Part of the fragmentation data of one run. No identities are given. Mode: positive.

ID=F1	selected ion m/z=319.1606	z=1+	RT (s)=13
	84.081, 100
	129.102, 85
	319.164, 57
	147.113, 51
	130.086, 43
	204.135, 32
	70.065, 19
	191.077, 17
	127.050, 15
	301.151, 12
	110.072, 11
	204.099, 10
	116.071, 10
	175.119, 10
	232.004, 9
	158.092, 8
	150.014, 8
	191.040, 8
	199.990, 7
	145.097, 7
	101.107, 7
	145.061, 7
	186.124, 6
	164.930, 6
	200.041, 6
	90.977, 6
	187.108, 6
	84.045, 5
END

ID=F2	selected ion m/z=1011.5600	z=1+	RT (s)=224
	126.022, 100
	496.272, 19
	335.237, 15
	478.262, 12
	480.278, 10
	353.248, 8
	460.250, 8
	462.266, 7
	337.252, 6
	208.064, 5
	159.117, 5
	317.227, 5
	161.132, 4
	108.012, 3
	497.274, 3
	355.262, 3
	307.242, 3
	319.243, 3
END

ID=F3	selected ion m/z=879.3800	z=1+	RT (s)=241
	177.055, 100
	323.092, 23
	145.028, 23
	439.188, 16
	411.193, 6
	291.065, 5
	70.066, 5
	248.128, 4
	615.235, 4
	72.081, 4
	422.162, 4
	201.055, 4
END

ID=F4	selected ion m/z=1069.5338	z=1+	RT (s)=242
	500.215, 100
	554.250, 33
	518.227, 20
	501.220, 13
	536.235, 13
	70.066, 11
	86.097, 5
	227.111, 3
END

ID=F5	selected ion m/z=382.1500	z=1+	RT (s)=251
	250.112, 100
	182.050, 55
	382.155, 37
	194.050, 30
	126.022, 23
	257.190, 19
	239.180, 14
	208.064, 12
	147.045, 9
	251.115, 5
	215.180, 4
	95.086, 4
	147.117, 4
	161.133, 4
	159.118, 3
END

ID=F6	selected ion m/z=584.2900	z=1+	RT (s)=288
	243.211, 100
	75.027, 26
	289.217, 15
	271.205, 10
	135.117, 10
	244.214, 8
	92.053, 5
	95.086, 4
	297.125, 4
	187.148, 4
END

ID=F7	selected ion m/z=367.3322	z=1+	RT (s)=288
	350.306, 100
	367.336, 84
	72.081, 80
	95.086, 22
	135.117, 12
	81.070, 12
	93.070, 11
	121.102, 10
	126.022, 10
	349.289, 10
	187.148, 9
	175.148, 9
	69.070, 8
	133.101, 8
	225.165, 8
	183.117, 7
	67.055, 7
	55.055, 7
	351.310, 7
	332.295, 7
	243.175, 7
	201.164, 6
	98.060, 6
	147.117, 6
	217.066, 5
	355.961, 5
	105.070, 5
	88.970, 4
END

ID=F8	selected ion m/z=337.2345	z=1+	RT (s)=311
	337.233, 100
	209.133, 35
	319.242, 18
	227.143, 16
	183.116, 3
	223.147, 2
	293.224, 2
	211.147, 2
	171.116, 2
	85.065, 2
	210.135, 2
	237.164, 2
	199.147, 2
	81.070, 1
END

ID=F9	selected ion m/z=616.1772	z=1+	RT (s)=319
	616.178, 100
	557.164, 49
	299.138, 23
	498.150, 15
	558.165, 7
	300.143, 4
	86.096, 3
END

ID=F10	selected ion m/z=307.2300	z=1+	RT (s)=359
	165.128, 100
	307.226, 57
	109.065, 27
	289.217, 17
	81.070, 10
	71.086, 9
	251.165, 8
	147.117, 6
	105.070, 6
	304.688, 5
	261.222, 5
	163.007, 5
	97.101, 5
	99.080, 5
	55.055, 5
	69.070, 4
	252.248, 4
END

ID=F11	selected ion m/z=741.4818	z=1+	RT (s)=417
	311.189, 100
	293.178, 43
	367.216, 34
	413.221, 16
	312.193, 12
	329.201, 12
	311.153, 3
END

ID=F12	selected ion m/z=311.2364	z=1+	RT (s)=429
	69.070, 100
	81.070, 91
	293.226, 80
	83.086, 69
	95.086, 63
	67.055, 57
	97.101, 46
	93.070, 45
	121.101, 45
	109.101, 41
	55.055, 40
	135.117, 38
	57.034, 35
	107.086, 30
	57.070, 28
	71.086, 27
	159.081, 23
	227.179, 23
	131.086, 16
	129.070, 16
	223.149, 16
	211.149, 16
	227.144, 15
	195.117, 14
	185.132, 13
	171.117, 13
	209.132, 13
	169.102, 12
END

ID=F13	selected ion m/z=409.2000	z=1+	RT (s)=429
	335.167, 100
	333.151, 24
	336.170, 11
	331.136, 8
	409.205, 4
	72.938, 4
	255.067, 4
	237.057, 3
	90.948, 3
	283.117, 3
END

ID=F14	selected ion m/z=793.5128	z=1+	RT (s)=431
	337.205, 100
	319.194, 95
	393.232, 39
	338.208, 9
	439.238, 7
	320.199, 6
	394.233, 5
END

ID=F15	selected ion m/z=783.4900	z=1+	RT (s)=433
	337.205, 100
	319.194, 93
	393.231, 49
	320.198, 9
	429.209, 9
	338.209, 8
	394.235, 8
	195.204, 5
	749.608, 5
	269.046, 5
	338.685, 4
	59.049, 4
	248.974, 4
END

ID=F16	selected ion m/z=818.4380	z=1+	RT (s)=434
	325.211, 100
	343.193, 35
	88.998, 32
	62.982, 19
	162.907, 8
	344.201, 7
	720.360, 6
	326.214, 6
	246.308, 4
	250.922, 4
	56.893, 4
	54.036, 3
END

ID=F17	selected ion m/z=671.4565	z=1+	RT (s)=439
	317.179, 100
	337.205, 33
	319.194, 26
	335.188, 19
	318.183, 4
END

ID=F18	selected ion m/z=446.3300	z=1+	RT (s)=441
	136.076, 100
	182.081, 69
	165.055, 58
	147.044, 5
	125.995, 5
	57.070, 4
	119.049, 4
	330.360, 4
END

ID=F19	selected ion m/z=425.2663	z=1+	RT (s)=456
	425.266, 100
	161.030, 12
	329.180, 3
	138.031, 3
	76.069, 3
	294.212, 3
	329.137, 3
END

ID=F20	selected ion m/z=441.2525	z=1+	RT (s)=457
	339.221, 100
	321.210, 60
	340.224, 11
	395.248, 10
	357.233, 6
	322.215, 3
END

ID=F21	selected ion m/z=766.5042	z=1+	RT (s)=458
	336.174, 100
	337.181, 42
	339.290, 40
	335.165, 31
	410.213, 30
	355.194, 27
	256.076, 23
	334.159, 21
	72.937, 15
	55.935, 14
	252.081, 13
	90.948, 9
	151.977, 8
	238.066, 6
	129.971, 6
	71.929, 6
	307.135, 5
	354.187, 5
	596.548, 5
	270.091, 5
	317.102, 4
	131.987, 4
	72.976, 4
	69.070, 4
	89.895, 3
	152.836, 3
	81.070, 3
	70.959, 3
END

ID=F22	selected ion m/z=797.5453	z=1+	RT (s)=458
	339.221, 100
	321.210, 58
	395.247, 34
	441.252, 19
	340.225, 11
	88.997, 4
	322.214, 3
	357.232, 3
END

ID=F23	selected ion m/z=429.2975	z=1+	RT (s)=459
	429.298, 100
	85.029, 12
	120.081, 10
	165.092, 5
	166.086, 4
END

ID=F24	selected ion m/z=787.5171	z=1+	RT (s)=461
	339.221, 100
	321.210, 65
	184.074, 33
	395.250, 29
	86.096, 7
	735.481, 7
	340.223, 6
	765.142, 6
	115.939, 5
	61.060, 5
	62.074, 5
END

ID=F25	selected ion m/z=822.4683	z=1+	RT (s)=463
	327.227, 100
	88.998, 30
	430.176, 15
	822.471, 12
	328.231, 9
	162.908, 8
	62.982, 7
	325.211, 7
	444.156, 4
END

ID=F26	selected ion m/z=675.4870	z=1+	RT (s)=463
	337.206, 100
	319.194, 87
	339.221, 75
	321.209, 29
	395.248, 9
	320.201, 8
	421.072, 5
	111.038, 5
	277.243, 5
	93.910, 4
	139.144, 4
	58.984, 4
END

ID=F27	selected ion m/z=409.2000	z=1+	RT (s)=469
	335.166, 100
	333.150, 21
	169.026, 17
	336.172, 13
	113.000, 12
	72.938, 5
	331.138, 4
	90.948, 4
	334.161, 4
	81.070, 3
END

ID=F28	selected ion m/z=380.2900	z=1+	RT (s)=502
	380.286, 100
	189.005, 29
	186.502, 19
	76.218, 17
	64.476, 16
	76.743, 16
	79.506, 14
	54.151, 14
END

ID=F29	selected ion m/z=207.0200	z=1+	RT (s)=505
	115.964, 100
	133.975, 42
	184.001, 11
	165.991, 10
	113.964, 4
	88.022, 4
	116.972, 3
	116.053, 3
	156.990, 3
END

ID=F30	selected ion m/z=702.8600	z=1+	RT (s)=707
	226.952, 100
	158.964, 57
	90.977, 50
	362.927, 12
	294.939, 5
END

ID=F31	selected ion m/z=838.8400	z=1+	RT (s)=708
	226.952, 100
	158.964, 51
	90.977, 39
	362.926, 18
	430.913, 7
END

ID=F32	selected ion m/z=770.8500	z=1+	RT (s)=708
	226.952, 100
	158.964, 56
	90.977, 49
	362.927, 15
END

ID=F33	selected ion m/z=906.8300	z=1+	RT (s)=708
	226.952, 100
	158.964, 60
	90.977, 53
	362.925, 19
	430.914, 16
END

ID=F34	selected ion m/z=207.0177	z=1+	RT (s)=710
	115.964, 100
	133.975, 35
	184.002, 11
	165.991, 6
	116.972, 5
	156.991, 3
END

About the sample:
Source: Mus musculus
Instrument: Q Exactive
Extract: methanol-water (1:1)
Method: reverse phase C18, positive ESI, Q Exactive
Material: ileum
Study: ABX 3D Mouse Plates 1-16
Repository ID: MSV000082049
